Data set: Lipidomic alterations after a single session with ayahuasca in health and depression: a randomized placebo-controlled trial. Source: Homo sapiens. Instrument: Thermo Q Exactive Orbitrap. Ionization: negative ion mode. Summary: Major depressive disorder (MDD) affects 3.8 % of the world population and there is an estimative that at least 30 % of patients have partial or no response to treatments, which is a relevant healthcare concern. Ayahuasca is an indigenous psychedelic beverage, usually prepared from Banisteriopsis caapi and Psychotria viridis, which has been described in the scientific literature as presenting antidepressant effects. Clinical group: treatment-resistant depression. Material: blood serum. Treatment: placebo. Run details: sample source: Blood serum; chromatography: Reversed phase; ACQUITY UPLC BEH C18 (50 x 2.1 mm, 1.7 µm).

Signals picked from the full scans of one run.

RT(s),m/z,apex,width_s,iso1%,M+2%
491,319.0341,1.8e5,9,-,-
491,479.2871,1.4e5,5,-,-
491,341.1963,1.1e5,25,-,-
491,387.3297,1.0e5,10,-,-
491,625.2865,9.2e4,7,-,-
492,846.6162,2.9e5,40,-,-
492,431.0302,2.2e5,13,-,-
492,241.1810,1.5e5,14,-,-
492,731.4781,1.3e5,7,-,-
492,112.9824,1.3e5,13,-,-
492,543.3208,1.1e5,15,-,-
492,415.2339,1.1e5,34,-,-
492,213.0772,9.9e4,7,-,-
492,408.2867,9.7e4,10,-,-
492,336.9100,2.2e5,16,-,-
492,354.0141,1.6e5,19,-,-
492,165.0409,1.6e5,8,-,-
492,472.2846,1.5e5,21,-,-
492,717.4631,1.1e5,7,-,-
492,359.2078,1.1e5,7,-,-
493,141.0112,3.3e5,21,-,-
493,693.2477,1.4e5,3,-,-
493,256.9462,1.1e5,4,-,-
493,381.0335,1.1e5,6,-,-
494,414.8870,3.0e5,31,-,-
494,273.1347,2.0e5,12,-,-
494,474.8531,1.4e5,6,-,-
494,201.0770,1.0e5,5,-,-
494,137.0275,4.2e5,23,-,-
494,351.2208,2.0e5,21,-,-
494,407.2933,1.5e5,6,-,-
494,178.0954,1.5e5,23,-,-
494,554.3472,1.3e5,9,-,-
494,333.1557,1.2e5,10,-,-
494,473.2830,1.2e5,7,-,-
494,149.0095,9.4e4,7,-,-
495,431.3373,2.3e5,5,-,-
495,228.2050,2.2e5,53,-,-
495,375.1661,1.8e5,12,-,-
495,215.1289,1.6e5,13,-,-
495,216.9187,1.3e5,13,-,-
495,157.0505,1.2e5,10,-,-
495,174.9623,9.4e4,7,-,-
496,465.5678,2.5e5,8,-,-
496,140.9722,1.6e5,29,-,-
496,257.2396,1.3e5,14,-,-
496,397.3317,1.1e5,9,-,-
496,182.9886,1.0e5,8,-,-
497,242.2208,3.9e5,17,-,-
497,158.1267,3.0e5,10,-,-
497,763.5881,2.2e5,7,-,-
497,257.1032,1.8e5,17,-,-
497,192.1395,1.2e5,9,-,-
497,313.2386,1.2e5,7,-,-
497,468.0131,1.2e5,8,-,-
497,155.1079,1.1e5,7,-,-
497,224.9930,1.0e5,9,-,-
497,842.5920,5.2e5,45,-,-
497,248.0801,1.9e5,24,-,-
497,270.2524,1.4e5,15,-,-
497,305.1607,1.3e5,4,-,-
497,376.2963,1.2e5,5,-,-
497,561.3251,1.2e5,8,-,-
497,275.1503,1.1e5,4,-,-
497,116.6989,8.4e4,19,-,-
498,816.5761,3.1e5,30,-,-
498,522.2389,2.5e5,29,-,-
498,597.2180,2.2e5,44,-,-
498,141.0613,1.5e5,22,-,-
498,122.0329,1.3e5,13,-,-
498,437.0255,1.3e5,9,-,-
499,465.4308,3.7e5,28,39,-
499,466.2654,1.8e5,10,-,-
499,341.2697,1.7e5,6,-,-
499,446.2606,1.7e5,24,-,-
499,793.5682,1.3e5,5,-,-
499,527.3234,1.2e5,4,-,-
499,168.0302,1.1e5,12,-,-
500,445.2662,3.4e5,6,-,-
500,359.1711,2.2e5,34,-,-
500,487.2098,1.8e5,29,-,-
500,259.1554,1.6e5,14,-,-
500,259.1189,1.5e5,7,-,-
500,495.4418,1.4e5,15,-,-
500,241.1445,1.3e5,6,-,-
500,358.9458,1.1e5,13,-,-
500,345.2283,1.1e5,12,-,-
500,375.9965,1.1e5,7,-,-
500,299.1864,1.0e5,5,-,-
500,437.2767,5.2e5,50,30,-
500,463.2931,2.5e5,16,-,-
500,377.0034,1.9e5,19,-,-
500,280.2364,1.7e5,37,-,-
500,173.0819,1.6e5,13,-,-
500,271.1191,1.3e5,44,-,-
500,495.3177,1.3e5,12,-,-
501,178.1238,1.5e5,28,-,-
501,345.1555,1.5e5,12,-,-
501,642.2631,1.3e5,13,-,-
502,440.2508,1.7e5,7,-,-
502,357.1918,1.6e5,17,-,-
502,691.3398,1.5e5,17,-,-
502,544.2308,1.4e5,15,-,-
502,346.8785,1.3e5,10,-,-
502,366.2703,1.3e5,13,-,-
502,217.0130,2.7e5,24,-,-
502,185.0277,2.1e5,46,-,-
502,778.5880,2.0e5,17,-,-
502,841.5783,1.9e5,30,-,-
502,369.3013,1.8e5,28,-,-
502,327.1806,1.7e5,9,-,-
502,229.1080,1.7e5,13,-,-
502,466.0418,1.7e5,16,-,-
502,118.9695,1.4e5,21,-,-
502,173.0454,1.2e5,5,-,-
502,169.0173,9.4e4,5,-,-
503,241.1083,2.6e5,24,-,-
503,883.5350,2.3e5,10,-,-
503,317.1604,1.9e5,38,-,-
503,209.9690,1.8e5,10,-,-
503,855.5922,1.8e5,9,-,-
503,731.4779,1.5e5,7,-,-
503,255.9491,1.2e5,8,-,-
504,465.3614,2.8e5,22,-,-
504,568.3624,2.7e5,8,-,-
504,183.0331,1.6e5,25,-,-
504,112.9823,1.5e5,20,-,-
504,415.1979,1.4e5,7,-,-
504,252.9786,1.4e5,9,-,-
504,676.2927,1.3e5,11,-,-
505,279.9180,5.0e5,6,-,-
505,840.5762,3.3e5,48,-,-
505,299.1500,1.8e5,23,-,-
505,407.2936,1.6e5,5,-,-
505,329.1607,1.6e5,20,-,-
505,126.9872,1.4e5,6,-,-
505,509.3344,1.4e5,14,-,-
505,687.5423,1.3e5,7,-,-
505,474.8528,1.3e5,5,-,-
505,415.2334,1.2e5,14,-,-
505,117.0723,1.2e5,28,-,-
505,492.2466,3.7e5,40,-,-
505,859.5337,3.6e5,7,64,-
505,253.2175,2.6e5,34,-,-
505,343.1761,1.6e5,4,-,-
505,243.1603,1.2e5,6,-,-
505,554.3467,1.1e5,6,-,-
506,427.2134,4.3e5,3,-,-
506,141.0118,3.0e5,27,-,-
506,532.2868,2.4e5,52,-,-
506,517.2796,2.4e5,33,-,-
506,360.9770,1.9e5,14,-,-
506,563.2830,1.9e5,11,-,-
506,408.2868,1.8e5,16,-,-
506,449.0990,1.8e5,35,-,-
506,387.2739,1.4e5,11,-,-
506,182.9888,1.3e5,8,-,-
506,268.9014,1.2e5,6,-,-
507,563.2349,5.0e5,7,50,-
507,359.1522,2.9e5,4,-,-
507,379.2522,2.6e5,45,-,-
507,434.9328,1.9e5,22,-,-
507,318.9952,1.7e5,13,-,-
507,216.9890,1.5e5,17,-,-
507,301.1660,1.5e5,4,-,-
507,327.2541,1.3e5,17,-,-
507,371.1705,1.2e5,4,-,-
507,229.0449,1.0e5,7,-,-
508,525.2509,3.7e5,6,-,-
508,548.3130,2.7e5,7,-,-
508,431.0303,1.9e5,7,-,-
508,431.2278,1.8e5,37,-,-
508,489.3176,1.4e5,7,-,-
508,274.9621,1.4e5,9,-,-
508,314.9805,1.1e5,7,-,-
508,407.2651,2.2e5,28,-,-
508,259.1554,1.6e5,6,-,-
508,283.1915,1.5e5,11,-,-
508,213.0155,1.5e5,5,-,-
508,396.9838,1.3e5,6,-,-
508,387.3297,1.3e5,9,-,-
508,423.2602,1.1e5,5,-,-
509,687.5723,2.1e5,30,-,-
509,259.1191,2.0e5,4,-,-
509,358.9458,1.5e5,9,-,-
510,242.1762,2.8e5,39,-,-
510,377.0036,2.1e5,9,-,-
510,625.2870,2.0e5,12,-,-
510,239.1289,1.9e5,16,-,-
510,267.2332,1.8e5,20,-,-
510,529.2693,1.8e5,10,-,-
510,516.2842,1.6e5,7,-,-
510,315.1810,1.5e5,11,-,-
510,379.0546,1.3e5,9,-,-
510,557.3005,2.7e5,16,-,-
510,647.5113,2.5e5,30,-,-
510,329.1602,1.6e5,7,-,-
510,354.0140,1.4e5,12,-,-
511,466.3541,2.1e5,5,-,-
511,660.5536,1.7e5,15,-,-
